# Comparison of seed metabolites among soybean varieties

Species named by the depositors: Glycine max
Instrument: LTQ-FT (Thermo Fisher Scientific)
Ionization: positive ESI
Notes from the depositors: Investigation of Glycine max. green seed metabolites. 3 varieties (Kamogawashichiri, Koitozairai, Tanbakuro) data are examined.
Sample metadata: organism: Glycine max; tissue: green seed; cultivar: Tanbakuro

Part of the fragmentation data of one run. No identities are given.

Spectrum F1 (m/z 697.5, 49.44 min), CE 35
317.3 : 15 / 337.4 : 13 / 502.7 : 11 / 525.6 : 18 / 581.8 : 18 / 597.6 : 86 / 599.4 : 1000 / 600.6 : 247 / 679.5 : 26

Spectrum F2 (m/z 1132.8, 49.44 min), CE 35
665.4 : 29 / 1043.6 : 55 / 1083.5 : 12 / 1101.5 : 1000 / 1102.5 : 26

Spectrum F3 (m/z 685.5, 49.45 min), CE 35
243.5 : 14 / 299.2 : 14 / 313.4 : 14 / 317.3 : 93 / 318.6 : 10 / 571.4 : 36 / 573.5 : 1000 / 574.6 : 25

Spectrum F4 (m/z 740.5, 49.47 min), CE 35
306.5 : 101 / 317.4 : 22 / 337.4 : 36 / 595.4 : 189 / 596.5 : 102 / 597.5 : 38 / 599.5 : 1000 / 600.5 : 270 / 628.6 : 14 / 721.4 : 15

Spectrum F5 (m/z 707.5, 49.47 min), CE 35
315.3 : 11 / 317.3 : 39 / 335.4 : 10 / 521.4 : 16 / 559.6 : 16 / 577.5 : 17 / 595.5 : 1000 / 596.5 : 215 / 613.7 : 15

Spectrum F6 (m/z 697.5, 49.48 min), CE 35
337.5 : 12 / 581.8 : 20 / 585.3 : 13 / 597.5 : 98 / 599.5 : 1000 / 600.7 : 205 / 661.6 : 13 / 679.5 : 38

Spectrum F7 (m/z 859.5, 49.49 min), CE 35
415.5 : 16 / 581.5 : 14 / 597.4 : 15 / 599.5 : 1000 / 600.5 : 92 / 613.3 : 15 / 738.6 : 18 / 739.3 : 15 / 768.6 : 15 / 841.7 : 20

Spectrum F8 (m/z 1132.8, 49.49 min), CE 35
665.3 : 11 / 892.5 : 14 / 1043.6 : 35 / 1083.6 : 17 / 1101.5 : 1000 / 1102.7 : 11

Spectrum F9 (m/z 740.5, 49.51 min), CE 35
306.4 : 102 / 317.3 : 21 / 337.4 : 37 / 595.5 : 295 / 596.5 : 80 / 597.5 : 45 / 599.5 : 1000 / 600.6 : 375 / 707.2 : 17 / 722.6 : 16

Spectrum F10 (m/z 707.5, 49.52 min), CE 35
315.4 : 10 / 317.4 : 38 / 335.4 : 16 / 429.4 : 12 / 559.6 : 14 / 577.6 : 26 / 595.5 : 1000 / 596.5 : 188 / 689.4 : 14

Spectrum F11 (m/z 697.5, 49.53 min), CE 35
337.4 : 12 / 417.1 : 16 / 507.6 : 13 / 597.6 : 86 / 599.5 : 1000 / 600.6 : 228 / 679.5 : 30 / 680.6 : 13

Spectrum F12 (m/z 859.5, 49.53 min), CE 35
337.1 : 14 / 337.8 : 19 / 429.5 : 13 / 515.9 : 14 / 579.0 : 17 / 599.5 : 1000 / 600.7 : 66 / 739.2 : 22 / 760.6 : 23 / 841.6 : 32

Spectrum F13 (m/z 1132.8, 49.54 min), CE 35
665.4 : 33 / 892.3 : 11 / 1043.3 : 68 / 1100.1 : 10 / 1101.5 : 1000 / 1102.4 : 14

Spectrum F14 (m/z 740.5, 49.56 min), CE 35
306.3 : 122 / 337.4 : 46 / 595.5 : 281 / 596.5 : 137 / 597.6 : 45 / 599.5 : 1000 / 600.6 : 316 / 627.6 : 18 / 629.5 : 19 / 721.2 : 13

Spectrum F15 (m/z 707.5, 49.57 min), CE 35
317.3 : 35 / 503.5 : 11 / 521.4 : 18 / 539.6 : 13 / 559.5 : 18 / 577.7 : 25 / 595.5 : 1000 / 596.5 : 189 / 614.6 : 11 / 689.7 : 18

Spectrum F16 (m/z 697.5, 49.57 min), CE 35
263.3 : 19 / 337.3 : 27 / 563.5 : 18 / 581.6 : 21 / 597.6 : 113 / 598.9 : 213 / 599.6 : 1000 / 600.7 : 290 / 661.6 : 16 / 679.5 : 41

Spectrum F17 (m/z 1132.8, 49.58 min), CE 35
665.3 : 28 / 892.3 : 12 / 1043.5 : 56 / 1083.6 : 21 / 1101.4 : 1000 / 1102.5 : 42

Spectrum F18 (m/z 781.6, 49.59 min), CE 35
385.6 : 548 / 501.0 : 764 / 518.3 : 675 / 553.6 : 603 / 595.5 : 1000 / 597.3 : 572 / 659.5 : 640 / 743.7 : 598 / 761.8 : 711 / 763.9 : 551

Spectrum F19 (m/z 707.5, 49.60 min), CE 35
317.4 : 31 / 521.5 : 13 / 559.6 : 16 / 577.5 : 16 / 595.5 : 1000 / 596.5 : 183 / 609.4 : 10 / 613.6 : 13 / 689.4 : 11

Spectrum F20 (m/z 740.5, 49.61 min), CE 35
306.5 : 101 / 337.4 : 53 / 595.5 : 325 / 596.5 : 160 / 597.5 : 60 / 599.5 : 1000 / 600.6 : 362 / 627.8 : 19 / 629.5 : 16 / 722.4 : 19

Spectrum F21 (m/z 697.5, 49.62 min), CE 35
245.3 : 14 / 317.3 : 12 / 337.4 : 19 / 415.4 : 13 / 597.5 : 90 / 599.0 : 186 / 599.6 : 1000 / 600.6 : 289 / 679.6 : 59 / 680.4 : 20

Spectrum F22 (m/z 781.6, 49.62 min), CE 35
500.5 : 1000 / 502.6 : 212 / 509.1 : 303 / 518.6 : 653 / 519.6 : 187 / 724.2 : 349 / 744.8 : 185 / 745.9 : 345 / 761.6 : 567 / 762.3 : 388

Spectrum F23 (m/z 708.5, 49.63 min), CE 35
317.3 : 28 / 335.3 : 12 / 521.5 : 11 / 559.5 : 12 / 577.6 : 14 / 595.5 : 1000 / 596.5 : 321 / 597.6 : 89 / 689.4 : 14

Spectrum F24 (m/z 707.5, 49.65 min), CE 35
317.5 : 37 / 335.5 : 12 / 521.7 : 11 / 539.5 : 11 / 559.6 : 15 / 577.6 : 21 / 595.5 : 1000 / 596.6 : 186 / 613.7 : 10 / 689.6 : 11

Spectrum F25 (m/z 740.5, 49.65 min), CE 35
306.4 : 144 / 317.3 : 12 / 337.5 : 41 / 595.5 : 322 / 596.6 : 164 / 597.5 : 51 / 599.5 : 1000 / 600.6 : 309 / 627.5 : 29 / 629.5 : 15

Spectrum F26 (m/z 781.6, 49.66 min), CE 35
433.5 : 294 / 500.6 : 1000 / 502.2 : 520 / 520.5 : 480 / 525.6 : 289 / 553.7 : 363 / 597.7 : 711 / 599.5 : 633 / 762.6 : 849 / 763.3 : 287

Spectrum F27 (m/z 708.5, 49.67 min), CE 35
315.2 : 11 / 317.3 : 39 / 521.6 : 20 / 559.6 : 12 / 577.6 : 18 / 595.5 : 1000 / 596.5 : 352 / 597.6 : 72 / 613.6 : 10

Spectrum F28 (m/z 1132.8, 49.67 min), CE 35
665.3 : 25 / 892.4 : 18 / 1043.5 : 34 / 1083.7 : 17 / 1101.5 : 1000 / 1102.3 : 22

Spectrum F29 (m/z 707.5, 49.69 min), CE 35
315.3 : 11 / 317.4 : 42 / 335.4 : 14 / 559.4 : 16 / 577.6 : 20 / 595.5 : 1000 / 596.5 : 196 / 613.5 : 13 / 689.5 : 13

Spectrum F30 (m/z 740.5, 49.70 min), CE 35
306.4 : 114 / 317.4 : 31 / 337.4 : 42 / 595.5 : 363 / 596.6 : 142 / 597.5 : 55 / 599.5 : 1000 / 600.5 : 296 / 627.6 : 20 / 721.4 : 20
